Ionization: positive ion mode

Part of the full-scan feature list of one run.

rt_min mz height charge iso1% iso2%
17.84 143.967 7.8e2 - - -
17.84 115.970 5.3e2 - - -
17.84 145.965 4.4e2 - - -
17.84 111.026 3.0e2 - - -
17.84 144.990 1.3e2 - - -
17.84 100.020 1.3e2 - - -
17.84 306.915 1.3e2 - - -
17.84 248.883 1.2e2 - - -
17.84 101.018 1.1e2 - - -
17.84 538.730 2.2e1 - - -
17.86 154.979 1.7e2 - - -
17.86 299.907 6.0e1 - - -
17.86 109.977 5.2e1 - - -
17.86 271.909 4.9e1 - - -
17.86 126.977 4.6e1 - - -
17.86 183.976 3.5e1 - - -
17.87 270.906 8.0e1 - - -
17.87 179.004 5.7e1 - - -
17.87 225.903 3.1e1 - - -
17.89 158.013 2.8e1 - - -
17.91 108.970 7.5e1 - - -
17.92 241.901 3.6e1 - - -
17.94 141.967 5.4e2 1 15 -
17.94 113.969 5.1e2 - - -
17.94 114.976 1.1e2 - - -
17.94 142.976 8.8e1 - - -
17.94 111.978 7.1e1 - - -
17.94 494.844 3.6e1 - - -
17.94 242.906 3.1e1 - - -
17.94 217.875 2.3e1 - - -
17.96 158.970 5.1e2 - - -
17.96 112.964 1.3e2 - - -
17.96 258.899 1.3e2 - - -
17.96 246.879 1.2e2 - - -
17.96 128.962 1.1e2 - - -
17.96 408.809 1.0e2 - - -
17.96 262.879 7.4e1 - - -
17.96 139.974 5.1e1 - - -
17.96 136.468 4.4e1 - - -
17.97 128.960 1.2e2 - - -
17.97 408.815 1.0e2 - - -
17.97 159.978 9.1e1 - - -
17.97 260.892 6.1e1 - - -
17.97 275.904 5.1e1 - - -
17.97 155.012 4.4e1 - - -
17.97 363.811 3.8e1 - - -
17.97 512.856 3.6e1 - - -
17.97 406.802 3.5e1 - - -
17.97 131.985 3.1e1 - - -
17.99 145.942 1.5e2 - - -
17.99 114.979 1.2e2 - - -
17.99 117.944 9.4e1 - - -
17.99 410.816 4.3e1 - - -
17.99 365.808 3.1e1 - - -
18.01 404.787 2.9e1 - - -
18.03 130.976 1.2e2 - - -
18.03 187.970 2.7e1 - - -
18.03 640.639 2.4e1 - - -
18.03 329.859 2.3e1 - - -
18.03 417.817 2.1e1 - - -
18.04 301.880 6.6e1 - - -
18.04 480.724 4.2e1 - - -
18.04 255.869 3.0e1 - - -
18.04 401.776 2.8e1 - - -
18.04 403.781 2.5e1 - - -
18.04 297.896 2.4e1 - - -
18.04 517.701 2.3e1 - - -
18.06 298.874 5.8e1 - - -
18.06 257.867 4.3e1 - - -
18.06 276.880 3.3e1 - - -
18.06 441.789 3.2e1 - - -
18.06 416.822 2.8e1 - - -
18.06 272.887 2.2e1 - - -
18.06 638.642 2.2e1 - - -
18.08 304.875 9.4e1 - - -
18.08 257.872 4.9e1 - - -
18.08 405.771 2.7e1 - - -
18.08 523.715 2.6e1 - - -
18.08 274.877 2.5e1 - - -
18.08 291.842 2.4e1 - - -
18.09 253.869 4.1e1 - - -
18.11 444.789 3.6e1 - - -
18.11 446.793 3.0e1 - - -
18.11 521.707 2.8e1 - - -
18.13 154.977 5.1e1 - - -
18.13 443.793 3.6e1 - - -
18.14 306.872 3.4e1 - - -
18.16 133.982 2.1e1 - - -
18.18 332.863 2.9e1 - - -
18.18 449.799 2.1e1 - - -
18.23 453.803 2.3e1 - - -
18.25 142.973 3.5e1 - - -
18.26 300.876 3.1e1 - - -
18.26 140.960 2.6e1 - - -
18.30 159.978 2.4e1 - - -
18.33 142.999 2.5e1 - - -
18.35 182.979 3.5e1 - - -
18.37 137.976 2.7e1 - - -
18.37 382.864 2.2e1 - - -
18.42 139.996 3.8e1 - - -
